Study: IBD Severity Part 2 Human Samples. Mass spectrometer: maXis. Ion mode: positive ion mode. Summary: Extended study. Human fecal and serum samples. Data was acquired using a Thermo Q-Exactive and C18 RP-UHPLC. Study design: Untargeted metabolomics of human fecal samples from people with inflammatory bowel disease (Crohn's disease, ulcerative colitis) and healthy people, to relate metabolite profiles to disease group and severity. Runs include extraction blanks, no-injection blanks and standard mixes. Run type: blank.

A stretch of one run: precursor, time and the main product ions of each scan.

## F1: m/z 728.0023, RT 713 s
158.9648[4.9%]
216.9233[8.4%]
226.9504[13.6%]
352.8947[6.8%]
374.7255[4.4%]
420.8820[8.4%]
439.2243[5.6%]
510.6240[11.2%]
685.2071[5.4%]
685.4360[100.0%]
686.4421[49.5%]
687.4425[11.9%]
725.3710[4.9%]
727.9948[5.1%]

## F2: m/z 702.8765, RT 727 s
90.9747[2.6%]
158.9626[15.5%]
200.9523[7.4%]
218.9236[2.2%]
226.9508[100.0%]
227.9548[6.7%]
242.9361[3.3%]
291.9045[2.9%]
292.9192[2.0%]
294.9375[8.1%]
362.8474[2.0%]
362.9265[16.6%]
430.9115[6.9%]
494.8443[2.2%]

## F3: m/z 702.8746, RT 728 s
90.9771[4.0%]
158.9640[11.2%]
226.9517[100.0%]
227.9549[3.8%]
294.9386[8.5%]
362.9253[20.2%]
430.9117[9.1%]

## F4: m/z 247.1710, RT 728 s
66.0333[3.4%]
83.0605[8.2%]
107.0608[10.3%]
124.0868[100.0%]
125.0895[6.1%]
148.0866[16.6%]
165.1136[3.6%]

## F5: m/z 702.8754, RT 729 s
90.9763[5.5%]
158.9638[14.1%]
226.9516[100.0%]
227.9554[4.2%]
294.9373[3.9%]
362.9269[21.8%]
430.9143[8.3%]

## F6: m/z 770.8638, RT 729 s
158.9644[16.6%]
159.9664[2.2%]
226.9516[100.0%]
227.9552[3.7%]
280.8972[3.2%]
294.9334[5.3%]
359.9025[2.6%]
362.9255[39.6%]
363.9291[2.8%]
364.9329[2.3%]
430.9134[28.9%]
432.9173[2.3%]
498.8954[4.2%]
566.8843[6.3%]

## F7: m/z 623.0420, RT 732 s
80.9486[5.6%]
290.9323[4.0%]
329.9583[5.9%]
331.9532[8.4%]
333.9467[4.4%]
352.9379[4.4%]
391.9755[4.4%]
393.9716[11.5%]
413.9756[14.6%]
415.9760[14.2%]
455.9904[15.5%]
475.9941[16.3%]
477.0043[4.3%]
477.9905[32.3%]
540.0059[79.2%]
541.0107[6.4%]
558.0156[25.1%]
559.0273[5.1%]
623.0332[100.0%]

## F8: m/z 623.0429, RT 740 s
250.9408[6.9%]
331.9530[6.0%]
353.9579[6.6%]
393.9720[14.4%]
413.9755[14.6%]
415.9715[9.7%]
416.9687[5.0%]
455.9890[18.5%]
457.9835[7.1%]
475.9947[23.5%]
477.9887[32.6%]
540.0045[100.0%]
541.0077[11.3%]
558.0187[32.0%]
